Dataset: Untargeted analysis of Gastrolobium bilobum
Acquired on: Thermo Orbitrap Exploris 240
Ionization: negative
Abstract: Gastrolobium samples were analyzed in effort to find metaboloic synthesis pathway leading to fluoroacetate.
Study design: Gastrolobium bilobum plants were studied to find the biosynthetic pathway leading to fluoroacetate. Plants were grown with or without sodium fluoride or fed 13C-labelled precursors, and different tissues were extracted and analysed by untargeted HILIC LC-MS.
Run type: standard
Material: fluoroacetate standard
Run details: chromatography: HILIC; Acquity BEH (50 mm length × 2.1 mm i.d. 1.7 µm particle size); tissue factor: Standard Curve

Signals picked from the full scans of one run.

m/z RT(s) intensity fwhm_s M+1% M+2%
91.0036 106 4.0e7 1 2 -
197.9632 106 3.7e5 10 - -
132.8678 106 1.0e6 1 - -
91.0036 107 4.0e7 1 - -
93.0079 107 4.4e5 5 - -
91.0036 108 4.0e7 1 2 -
112.9856 108 5.4e6 5 - -
132.8679 108 1.3e6 2 - -
218.9634 108 8.5e5 10 - -
89.0244 109 4.4e5 2 - -
144.9774 109 3.2e5 12 - -
92.0070 109 9.2e5 1 - -
258.9159 109 3.2e5 11 - -
172.9579 110 8.9e5 10 - -
91.0036 110 4.1e7 1 2 1
132.8679 110 1.3e6 2 - -
89.0244 111 4.4e5 3 - -
91.0036 111 4.0e7 1 2 -
326.9034 111 4.5e5 10 - -
112.9856 111 5.7e6 2 - -
190.9284 112 6.3e5 15 - -
136.8630 112 4.6e5 11 - -
134.8652 112 1.1e6 12 - -
132.8679 112 1.3e6 1 - -
93.0079 112 4.1e5 1 - -
129.9758 113 4.3e5 10 - -
92.0069 113 9.1e5 1 - -
394.8907 113 6.2e5 8 11 -
93.0078 114 3.7e5 1 - -
61.9884 114 5.8e5 2 - -
91.0036 114 4.1e7 2 2 -
316.9479 114 2.3e6 6 - -
180.9730 114 7.5e5 10 - -
248.9605 114 2.3e6 8 5 2
91.0036 115 4.1e7 1 - -
384.9354 115 1.7e6 4 - -
452.9228 115 1.4e6 4 - -
520.9101 115 9.1e5 4 12 4
588.8975 115 5.9e5 3 12 -
656.8850 115 4.7e5 2 14 -
91.0036 116 4.3e7 2 2 -
112.9856 116 1.2e7 4 2 1
724.8724 116 3.2e5 2 - -
92.0070 117 9.4e5 1 - -
132.8678 117 7.6e5 1 - -
91.0036 118 3.9e7 1 2 -
91.0036 118 4.1e7 1 2 1
132.8678 118 1.2e6 2 - -
61.9884 119 6.0e5 2 - -
61.9884 120 6.6e5 1 - -
91.0036 120 4.1e7 3 2 -
132.8679 120 1.2e6 2 - -
394.8907 120 6.1e5 10 - -
93.0079 121 4.1e5 6 - -
92.0070 121 9.7e5 1 - -
132.8678 122 1.2e6 1 - -
61.9884 122 8.0e5 2 - -
91.0036 123 3.9e7 1 - -
132.8679 123 1.2e6 4 - -
61.9884 123 8.9e5 1 - -
91.0036 124 3.8e7 2 - -
367.9065 124 5.6e5 8 16 -
146.9660 124 5.5e5 4 - -
299.9191 125 5.3e5 7 14 -
387.1145 125 4.0e5 1 17 -
93.0079 125 3.9e5 5 - -
61.9884 125 9.7e5 2 - -
146.9659 125 6.0e5 1 - -
61.9884 126 1.0e6 1 - -
326.9034 126 3.7e5 10 11 -
129.9758 126 4.3e5 11 - -
132.8679 127 1.2e6 2 - -
91.0036 127 3.9e7 1 2 -
107.0453 127 7.9e5 0 - -
311.0077 127 3.8e5 1 - -
231.9317 127 2.8e6 1 10 2
192.0230 127 2.7e6 1 - -
107.0454 127 2.3e6 1 - -
237.0800 127 1.9e6 1 - -
175.0328 127 1.8e6 1 - -
243.0202 127 6.4e5 1 - -
247.9734 127 4.1e5 1 - -
187.9418 127 2.9e5 1 - -
89.0244 128 4.1e5 5 - -
91.0036 128 3.9e7 1 - -
61.9884 128 1.4e6 2 - -
146.9660 128 8.3e5 9 - -
61.9884 129 1.1e6 1 - -
91.0036 129 3.8e7 1 - -
132.8678 129 1.2e6 1 - -
112.9856 129 3.5e6 4 - -
129.9758 129 4.2e5 1 - -
89.0244 129 4.0e5 2 - -
384.9355 129 3.1e5 7 - -
91.0036 130 3.8e7 1 - -
61.9884 130 1.1e6 2 - -
394.8907 131 5.1e5 13 - -
132.8679 132 1.2e6 3 - -
92.0069 132 9.0e5 1 - -
326.9034 132 3.8e5 13 - -
91.0036 133 3.8e7 1 - -
132.8679 133 1.2e6 1 - -
93.0079 133 4.1e5 5 - -
89.0244 133 3.6e5 2 - -
91.0036 133 3.8e7 1 - -
132.8678 133 1.2e6 2 - -
112.9856 134 3.4e6 2 - -
61.9884 135 1.1e6 5 - -
91.0036 135 3.8e7 1 - -
61.9884 135 1.2e6 1 - -
132.8679 136 1.2e6 3 - -
91.0036 136 3.9e7 1 2 -
146.9660 137 8.6e5 3 - -
61.9884 137 1.2e6 2 - -
91.0036 137 3.9e7 1 2 -
132.8679 138 1.2e6 1 - -
93.0079 138 3.9e5 4 - -
91.0036 139 3.8e7 1 - -
61.9884 139 1.2e6 1 - -
93.0079 139 3.9e5 3 - -
258.9159 139 3.2e5 14 7 -
132.8679 139 1.1e6 2 - -
91.0036 139 3.7e7 1 - -
112.9856 140 3.0e6 1 - -
146.9660 140 9.1e5 4 - -
92.0070 140 9.0e5 2 - -
132.8678 141 1.2e6 1 - -
91.0036 141 3.8e7 1 - -
146.9234 141 5.5e5 1 - -
338.8591 142 3.7e5 2 - -
148.9188 142 3.6e5 2 - -
192.9288 142 1.6e6 2 4 37
340.8597 142 9.4e5 1 4 80
146.9234 142 8.7e5 1 - -
91.0036 143 3.9e7 1 2 -
112.9856 143 2.7e6 1 - -
91.0036 144 3.9e7 1 2 -
61.9884 144 1.1e6 1 - -
146.9660 144 7.1e5 1 - -
132.8679 144 1.5e6 2 - -
61.9884 144 1.0e6 1 - -
91.0036 145 3.9e7 1 - -
129.9758 145 3.0e5 6 - -
61.9884 145 1.1e6 2 - -
132.8679 146 1.6e6 2 - -
112.9856 146 3.1e6 3 - -
93.0079 146 3.4e5 1 - -
146.9660 146 7.8e5 5 - -
91.0036 147 3.8e7 1 2 -
132.9918 147 2.9e5 5 - -
112.9856 148 3.1e6 1 - -
61.9884 148 1.1e6 2 - -
136.8630 148 5.5e5 22 - -
89.0244 148 4.2e5 24 - -
258.9159 148 3.3e5 6 - -
132.8679 148 1.7e6 2 - -
134.8652 148 1.4e6 20 - -
326.9034 148 3.4e5 5 - -
394.8907 148 3.1e5 5 10 -
61.9884 148 1.1e6 1 - -
132.9918 148 3.4e5 10 - -
92.0070 149 9.5e5 3 - -
272.9590 149 1.3e6 1 24 27
226.9660 149 5.6e5 1 12 17
158.9785 149 1.7e6 2 12 14
304.9088 149 9.2e5 1 22 18
294.8800 149 3.6e5 1 23 44
207.9186 149 3.0e5 2 - -
289.9491 149 3.0e5 1 25 26
96.9600 150 4.5e5 0 - -
61.9884 150 1.9e6 2 - -
96.9601 150 1.3e6 1 - -
132.8678 150 1.3e6 1 - -
245.9842 150 6.4e5 1 5 -
194.9276 150 3.2e5 1 - -
187.8610 150 4.8e5 2 - -
189.8581 150 3.3e5 2 - -
92.0070 151 8.7e5 1 - -
132.8679 151 1.4e6 1 - -
91.0021 151 7.7e5 0 - -
92.0069 151 8.4e5 1 - -
61.9884 151 9.5e5 1 - -
112.9856 152 2.5e6 1 - -
146.9386 152 6.9e5 7 - -
61.9884 153 9.3e5 1 - -
112.9856 153 2.6e6 4 - -
91.0036 153 3.9e7 1 2 1
61.9884 153 9.9e5 1 - -
132.8679 154 1.2e6 6 - -
146.9386 155 7.7e5 3 - -
61.9884 155 6.9e5 7 - -
172.8679 155 4.1e5 18 - -
91.0036 155 3.9e7 1 - -
180.8996 155 8.0e5 33 - -
170.8708 156 5.9e5 24 - -
174.9561 157 3.0e6 15 - -
91.0036 157 4.0e7 0 2 -
242.9435 157 3.1e5 17 - -
91.0036 158 4.0e7 3 2 -
182.8967 158 2.9e5 27 - -
304.9147 159 4.2e5 9 - -
92.0070 160 8.6e5 1 - -
320.8864 160 6.5e5 18 - -
89.0244 160 4.0e5 2 - -
132.8679 161 1.1e6 5 - -
91.0036 161 3.9e7 2 - -
89.0244 161 4.4e5 2 - -
146.9386 161 6.7e5 2 - -
112.9856 162 2.5e6 2 - -
92.0070 162 9.4e5 1 - -
61.9884 162 6.5e5 3 - -
92.0070 163 8.9e5 2 - -
112.9856 164 2.6e6 3 - -
90.9998 164 2.9e5 2 - -
92.0070 165 8.6e5 1 - -
132.8678 165 8.7e5 2 - -
146.9386 166 7.4e5 4 - -
89.0244 166 4.5e5 13 - -
112.9856 167 2.6e6 4 - -
91.0036 167 3.8e7 2 2 1
146.9386 167 7.7e5 1 - -
146.9386 168 7.5e5 1 - -
132.8678 169 7.9e5 1 - -
91.0036 169 3.5e7 1 - -
146.9386 169 7.9e5 1 - -
91.0036 170 3.5e7 1 - -
132.8679 170 7.9e5 2 - -
112.9856 170 2.4e6 4 - -
61.9884 170 5.7e5 3 - -
91.0036 171 3.6e7 1 - -
132.8678 172 8.1e5 1 - -
146.9386 172 8.4e5 2 - -
91.0036 173 3.6e7 1 - -
112.9856 173 2.5e6 1 - -
132.8678 174 9.5e5 1 - -
92.0070 174 9.1e5 3 - -
190.9284 175 2.3e6 43 - -
132.8678 175 8.8e5 1 - -
206.9727 176 2.6e6 10 - -
146.9386 176 8.9e5 1 - -
154.9742 176 5.5e5 10 - -
91.0036 176 4.0e7 1 - -
207.9186 176 4.5e5 32 - -
91.0036 177 4.2e7 1 - -
180.9734 177 2.8e6 10 5 -
326.8300 177 2.9e5 31 - -
256.9551 177 1.7e6 11 - -
178.9778 177 1.4e6 10 - -
230.9559 177 1.1e6 10 - -
146.9386 177 8.5e5 2 - -
132.8678 178 9.7e5 1 - -
91.0036 178 4.2e7 1 - -
61.9884 178 7.2e5 7 - -
336.8588 178 7.1e5 32 - -
91.0036 178 4.4e7 1 - -
146.9386 178 8.5e5 1 - -
182.9886 179 1.2e7 68 - -
228.9941 179 5.4e6 57 - -
112.9856 179 3.1e6 5 3 -
61.9884 179 8.7e5 1 - -
197.8898 179 6.1e5 35 - -
89.0244 179 5.2e5 3 - -
91.0036 179 4.2e7 1 - -
132.9918 180 4.2e5 38 - -
61.9884 180 8.4e5 1 - -
89.0244 180 5.1e5 1 - -
183.9919 180 4.4e5 55 - -
93.0079 180 4.4e5 7 - -
112.9856 181 3.3e6 3 - -
91.0036 181 4.3e7 2 - -
132.8679 181 9.4e5 1 - -
132.8678 182 9.3e5 1 - -
89.0244 182 5.1e5 1 - -
92.0070 182 1.0e6 2 - -
61.9884 182 9.8e5 2 - -
112.9856 183 3.3e6 1 - -
132.8679 183 9.8e5 1 - -
91.0036 183 4.4e7 1 - -
92.0070 184 9.8e5 2 - -
61.9884 184 1.1e6 2 - -
91.0036 185 4.0e7 1 - -
93.0079 185 4.4e5 7 - -
91.0036 186 4.1e7 1 - -
92.0070 186 9.6e5 4 - -
61.9884 186 1.2e6 1 - -
89.0244 187 4.8e5 5 - -
91.0036 188 4.2e7 2 - -
132.8679 188 8.7e5 2 - -
61.9884 189 1.3e6 2 - -
132.8679 189 8.9e5 1 - -
61.9884 190 1.3e6 1 - -
91.0036 190 4.1e7 2 - -
61.9884 190 1.3e6 1 - -
258.9159 191 4.7e5 28 - -
89.0244 192 4.7e5 2 - -
91.0036 192 4.1e7 1 2 -
112.9856 192 3.4e6 5 - -
394.8907 192 3.4e5 20 10 -
92.0069 192 9.3e5 1 - -
61.9884 193 1.4e6 3 - -
92.0069 193 8.9e5 1 - -
61.9884 194 1.4e6 1 - -
61.9884 194 1.5e6 1 - -
91.0036 195 4.0e7 1 2 -
146.9660 195 1.1e6 4 - -
326.9034 195 4.3e5 23 - -
132.8679 196 7.6e5 1 - -
132.8679 198 7.8e5 2 - -
91.0036 199 3.8e7 1 - -
92.0070 199 9.4e5 2 - -
132.8679 200 7.4e5 2 - -
112.9856 200 3.1e6 5 - -
89.0244 200 4.3e5 3 - -
89.0244 201 4.3e5 1 - -
91.0036 201 3.9e7 1 2 -
61.9884 201 1.7e6 6 - -
91.0036 202 3.9e7 1 2 -
146.9660 203 1.6e6 8 - -
93.0079 203 3.9e5 5 - -
61.9884 204 1.8e6 2 - -
248.9605 204 4.0e5 21 - -
92.0070 205 8.9e5 2 - -
91.0036 205 3.7e7 1 - -
91.0036 206 3.7e7 1 2 -
61.9884 206 2.0e6 2 - -
91.0036 206 3.7e7 1 - -
197.9632 207 4.6e5 34 - -
93.0079 207 3.5e5 1 - -
61.9884 207 2.1e6 1 - -
91.0036 208 3.7e7 1 2 1
132.8679 208 6.0e5 2 - -
91.0036 209 3.6e7 1 - -
61.9884 209 2.4e6 2 - -
91.0036 210 3.6e7 1 - -
129.9758 210 3.5e5 28 - -
160.8420 210 3.5e5 18 - -
92.0070 210 9.2e5 2 - -
162.8391 210 3.5e5 18 - -
91.0036 211 3.4e7 1 2 -
146.9660 211 2.1e6 8 - -
61.9884 211 2.4e6 1 - -
92.0069 212 7.8e5 1 - -
61.9884 212 2.6e6 2 - -
91.0036 212 3.5e7 1 - -
100.9336 213 4.5e5 2 - -
91.0036 213 3.3e7 1 2 -
116.9285 213 3.1e5 2 - -
61.9884 214 2.5e6 1 - -
100.9336 214 6.1e5 1 - -
144.9235 214 6.7e5 2 - -
100.9336 215 8.2e5 2 - -
144.9235 216 8.3e5 2 - -
61.9884 216 2.3e6 2 - -
116.9285 216 3.5e5 4 - -
91.0036 216 3.1e7 1 - -
144.9234 216 9.3e5 1 - -
91.0036 217 3.1e7 1 2 -
146.9660 218 1.5e6 6 - -
116.9285 218 3.3e5 2 - -
61.9884 218 2.3e6 2 - -
91.0036 219 3.0e7 2 - -
144.9235 219 1.1e6 3 - -
116.9285 220 3.3e5 1 - -
144.9235 220 1.1e6 2 - -
61.9884 221 2.3e6 3 - -
91.0036 221 3.0e7 2 - -
91.0036 222 3.0e7 1 - -
100.9336 222 1.3e6 8 - -
144.9235 222 1.2e6 1 - -
91.0036 223 3.0e7 1 - -
61.9884 223 2.4e6 3 - -
91.0036 224 3.0e7 1 - -
100.9336 224 1.2e6 1 - -
61.9884 225 2.4e6 1 - -
91.0036 226 3.0e7 1 2 -
146.9660 226 1.3e6 2 - -
61.9884 226 2.3e6 1 - -
144.9234 226 1.3e6 1 - -
100.9336 226 1.3e6 1 - -
61.9884 227 2.4e6 2 - -
100.9336 227 1.5e6 1 - -
146.9660 227 1.2e6 1 - -
144.9235 228 1.5e6 2 - -
